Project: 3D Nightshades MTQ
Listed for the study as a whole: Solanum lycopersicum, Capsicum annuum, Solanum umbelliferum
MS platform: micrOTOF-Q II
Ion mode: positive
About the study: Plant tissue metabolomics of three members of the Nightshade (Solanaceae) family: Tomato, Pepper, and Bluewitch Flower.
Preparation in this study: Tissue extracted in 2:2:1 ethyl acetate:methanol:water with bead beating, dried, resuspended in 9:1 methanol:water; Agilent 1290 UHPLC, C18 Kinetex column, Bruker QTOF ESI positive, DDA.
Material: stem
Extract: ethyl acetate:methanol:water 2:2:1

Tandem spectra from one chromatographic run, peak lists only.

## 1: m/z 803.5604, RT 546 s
m/z 185.0399,343 | 243.1004,748 | 277.1869,1875 | 337.2820,453 | 338.2787,343 | 339.2843,502 | 351.2377,760 | 519.2758,637 | 520.2902,343 | 521.3141,2021 | 522.3282,956 | 523.3201,1997 | 524.3312,515 | 525.3540,404 | 613.4506,1066 | 614.4398,466 | 716.7214,453 | 803.5679,10000.

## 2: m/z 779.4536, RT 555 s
m/z 130.1555,485 | 137.0592,1218 | 184.0901,421 | 277.1790,687 | 319.1869,558 | 325.1441,504 | 331.2563,504 | 337.2783,568 | 349.1982,1062 | 439.2166,696 | 497.3192,449 | 521.2954,613 | 667.4481,10000 | 668.4503,4771 | 669.4552,833 | 685.4645,1089 | 777.5460,1978 | 779.4429,943.

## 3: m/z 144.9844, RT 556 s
m/z 103.9529,2417 | 121.9639,10000 | 122.9634,453 | 123.9647,2559 | 131.9630,2483 | 133.9523,472.

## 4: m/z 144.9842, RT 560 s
m/z 103.9503,2478 | 104.9507,573 | 105.9519,888 | 121.9647,10000 | 122.9725,444 | 123.9650,4600 | 131.9599,1490 | 133.9587,945.

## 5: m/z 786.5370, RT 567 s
m/z 122.0954,2227 | 123.0910,3472 | 124.0855,10000 | 125.0832,1198 | 327.0824,332 | 383.1393,614 | 439.1977,2275 | 440.2023,651 | 495.2614,6914 | 496.2648,1858 | 497.2645,608 | 551.3233,4966 | 552.3248,1833 | 553.3270,648 | 607.3834,2313 | 608.3896,1216 | 663.4438,577 | 664.4489,338.

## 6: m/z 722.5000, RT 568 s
m/z 307.1128,273 | 327.0771,407 | 383.1401,1035 | 384.1419,332 | 439.2007,2673 | 440.2061,695 | 495.2597,10000 | 496.2657,2822 | 497.2644,522 | 551.3220,6772 | 552.3270,3489 | 553.3359,558 | 607.3829,4111 | 608.3872,1526 | 663.4411,826 | 664.4518,377 | 685.4293,6909 | 686.4333,1359.

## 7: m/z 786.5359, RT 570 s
m/z 122.0943,2433 | 123.0900,1975 | 124.0859,10000 | 125.0811,976 | 323.1461,233 | 327.0749,210 | 383.1400,568 | 439.2024,1140 | 440.2044,263 | 495.2616,3040 | 496.2633,842 | 497.2693,427 | 551.3212,2546 | 552.3254,1354 | 607.3895,1052 | 608.3854,724 | 663.4355,324 | 675.4019,217.

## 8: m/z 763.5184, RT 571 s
m/z 98.0736,719 | 99.0899,663 | 101.0672,10000 | 102.1249,4304 | 134.9810,1217 | 405.2893,564 | 453.2349,575 | 525.2481,840 | 525.3545,896 | 565.3760,4104 | 567.3871,885 | 605.4087,885 | 606.4000,807 | 651.4491,1770 | 653.4617,896 | 725.3651,4922 | 726.3692,741 | 727.3643,807.

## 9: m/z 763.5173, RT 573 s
m/z 97.0680,1742 | 99.0915,880 | 101.0694,10000 | 102.0707,914 | 102.1264,4707 | 303.0930,897 | 495.2687,1155 | 525.3441,1742 | 551.3171,1379 | 565.3811,6050 | 566.3825,2585 | 597.4817,1207 | 605.4032,1121 | 606.4136,1293 | 651.4487,1638 | 653.4804,1466 | 725.3629,3396 | 726.3679,1880.

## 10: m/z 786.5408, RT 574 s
m/z 107.0571,295 | 122.0934,687 | 123.0896,1339 | 124.0855,10000 | 125.0874,789 | 343.1641,261 | 383.1322,437 | 439.1969,619 | 495.2645,1277 | 496.2662,562 | 551.3218,1504 | 552.3280,652 | 607.3796,551 | 608.3780,676 | 675.3828,329 | 742.3730,255 | 743.3430,255 | 781.5551,289.

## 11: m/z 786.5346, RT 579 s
m/z 122.0933,1603 | 123.0945,1266 | 124.0851,10000 | 125.0869,1266 | 184.0756,2046 | 293.1328,1097 | 299.1661,1055 | 323.1387,928 | 325.1577,1076 | 439.2003,1034 | 495.2568,4092 | 551.3241,2532 | 607.3860,1709 | 608.3799,1202 | 657.3772,1013 | 675.3942,1814 | 676.3936,1730 | 700.3541,992.

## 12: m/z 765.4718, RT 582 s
m/z 101.0674,1207 | 109.0992,932 | 111.0790,971 | 134.9821,3347 | 287.2019,997 | 391.2833,892 | 447.3417,1011 | 524.3868,906 | 525.2515,1037 | 525.3677,1116 | 526.2618,906 | 565.3852,10000 | 566.3881,5078 | 635.4678,1194 | 651.4552,2651 | 653.4715,2296 | 677.3716,2952 | 678.3765,1365.

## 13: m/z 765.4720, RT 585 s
m/z 134.9798,1851 | 391.2808,1030 | 413.2538,716 | 524.3829,1069 | 525.2599,744 | 526.2712,1050 | 537.3934,744 | 543.4171,1011 | 565.3896,10000 | 566.3901,3406 | 635.4681,1403 | 636.4614,925 | 637.3671,1069 | 651.4534,696 | 653.4753,2357 | 654.4741,687 | 677.3727,2805 | 678.3846,1278.

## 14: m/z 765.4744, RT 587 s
m/z 134.9805,3464 | 391.2873,887 | 413.2487,696 | 469.3177,773 | 524.3880,725 | 525.2604,1450 | 526.2508,696 | 539.2808,849 | 565.3842,10000 | 566.3864,3501 | 567.3737,696 | 635.4675,830 | 636.3753,668 | 651.4545,849 | 653.4656,2786 | 654.4793,677 | 677.3803,2262 | 678.3809,1708.

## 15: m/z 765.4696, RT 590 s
m/z 134.9811,2971 | 305.0407,1290 | 317.1198,939 | 391.2780,958 | 415.1490,948 | 427.2783,919 | 453.2386,1837 | 512.2482,919 | 525.2570,1476 | 525.3575,1202 | 526.3409,1027 | 565.3817,10000 | 566.3915,3079 | 635.4622,1691 | 653.4683,2024 | 654.4811,1056 | 677.3804,2942 | 678.3719,1447.

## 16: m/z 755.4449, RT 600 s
m/z 134.9858,539 | 184.0806,836 | 209.1605,593 | 221.1938,714 | 277.1836,566 | 319.1874,701 | 323.1465,620 | 325.1577,593 | 415.2188,539 | 447.2625,539 | 499.2056,674 | 611.4443,916 | 643.4533,10000 | 644.4526,5093 | 645.4573,1213 | 659.4222,1267 | 662.4772,566 | 755.4446,701.

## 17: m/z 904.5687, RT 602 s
m/z 459.2159,1332 | 460.2260,6377 | 461.2325,2751 | 492.2535,5020 | 493.2584,1738 | 505.2271,2822 | 506.2280,1163 | 519.2402,3975 | 520.2475,10000 | 521.2487,2966 | 547.2701,1259 | 548.2778,1508 | 593.2729,1560 | 606.2848,4419 | 607.2888,1577 | 635.2913,1962 | 886.5601,1339 | 887.5621,986.

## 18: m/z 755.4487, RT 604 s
m/z 134.9794,899 | 184.0760,1810 | 203.1836,574 | 277.1864,1024 | 313.2834,562 | 323.1605,624 | 343.1846,1011 | 515.3463,599 | 611.4268,549 | 640.4138,812 | 643.4522,10000 | 644.4590,5903 | 645.4666,1672 | 659.4064,1036 | 660.4283,1136 | 661.4670,861 | 669.3562,562 | 755.4431,787.

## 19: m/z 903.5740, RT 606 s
m/z 460.2247,5513 | 461.2335,2382 | 492.2541,5127 | 493.2492,1332 | 505.2282,2162 | 506.2288,1183 | 519.2396,4543 | 520.2492,10000 | 521.2469,2277 | 547.2689,1224 | 548.2794,1602 | 581.2401,3176 | 582.2501,1902 | 593.2756,1252 | 606.2845,4482 | 607.2866,1614 | 635.2873,1713 | 886.5599,1379.

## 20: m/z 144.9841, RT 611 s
m/z 103.9549,2291 | 105.9551,679 | 121.9659,10000 | 123.9650,6235 | 131.9635,1709 | 132.9663,311.

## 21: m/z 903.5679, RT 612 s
m/z 459.2211,1385 | 460.2249,1004 | 473.2390,1548 | 487.2534,780 | 515.2479,3223 | 516.2486,1423 | 520.2504,807 | 547.2731,839 | 548.2723,747 | 575.2706,7520 | 576.2709,2991 | 577.2756,676 | 601.2863,694 | 660.2914,868 | 661.3051,10000 | 662.3080,3386 | 663.3091,945 | 871.5428,760.

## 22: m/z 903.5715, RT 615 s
m/z 459.2151,1642 | 460.2223,1263 | 473.2380,1565 | 474.2397,847 | 487.2504,1135 | 515.2425,3386 | 516.2383,1604 | 519.2399,1097 | 520.2454,1539 | 547.2614,1508 | 575.2664,8589 | 576.2665,3752 | 577.2743,673 | 593.2737,654 | 660.2894,1270 | 661.3018,10000 | 662.3081,3945 | 663.3149,994.

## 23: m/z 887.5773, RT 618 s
m/z 459.2217,562 | 460.2216,483 | 461.2265,255 | 462.2541,281 | 473.2381,555 | 515.2499,588 | 516.2446,281 | 533.2496,414 | 534.2541,210 | 547.2568,424 | 575.2595,670 | 576.2668,368 | 593.2766,771 | 809.5312,258 | 827.5509,830 | 828.5519,764 | 885.5583,250 | 887.5659,10000.

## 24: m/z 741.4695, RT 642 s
m/z 134.9813,3921 | 233.0234,2240 | 305.0375,1880 | 317.1247,1400 | 429.2329,2440 | 445.2106,1560 | 500.3810,1320 | 501.3509,10000 | 502.3519,3879 | 519.3690,1320 | 541.3818,7900 | 542.3778,1680 | 573.4825,1360 | 611.4642,1620 | 613.3436,5801 | 614.3384,3081 | 629.4740,1620 | 653.3729,2061.

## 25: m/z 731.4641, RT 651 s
m/z 93.0688,1120 | 95.0834,2974 | 107.0820,1426 | 109.0982,1100 | 134.9810,2913 | 137.0591,1202 | 149.1300,1202 | 335.2558,1161 | 451.2147,2423 | 453.2336,3462 | 597.4780,5640 | 598.4788,3298 | 599.4964,1996 | 618.4487,1365 | 619.4608,10000 | 620.4615,5806 | 621.4705,2118 | 635.3964,1365.

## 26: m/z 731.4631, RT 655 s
m/z 93.0650,1516 | 119.0839,1459 | 134.9794,4529 | 263.2292,1536 | 451.2186,3071 | 453.2328,2246 | 454.2279,1229 | 472.2445,1516 | 475.2245,1727 | 589.4424,1401 | 597.4791,8809 | 598.4801,3281 | 599.4987,1344 | 619.4617,10000 | 620.4725,3608 | 621.4703,1613 | 637.4683,1285 | 731.4533,2822.

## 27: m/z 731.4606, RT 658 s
m/z 91.0518,1422 | 95.0821,1212 | 107.0829,1000 | 134.9781,3027 | 263.2415,1240 | 277.1827,1099 | 451.2198,2661 | 452.2217,1381 | 453.2258,2408 | 454.2389,1691 | 475.2016,1141 | 597.4829,6704 | 598.4821,2098 | 599.4902,1085 | 619.4685,10000 | 620.4721,5972 | 621.4740,2366 | 731.4548,3042.
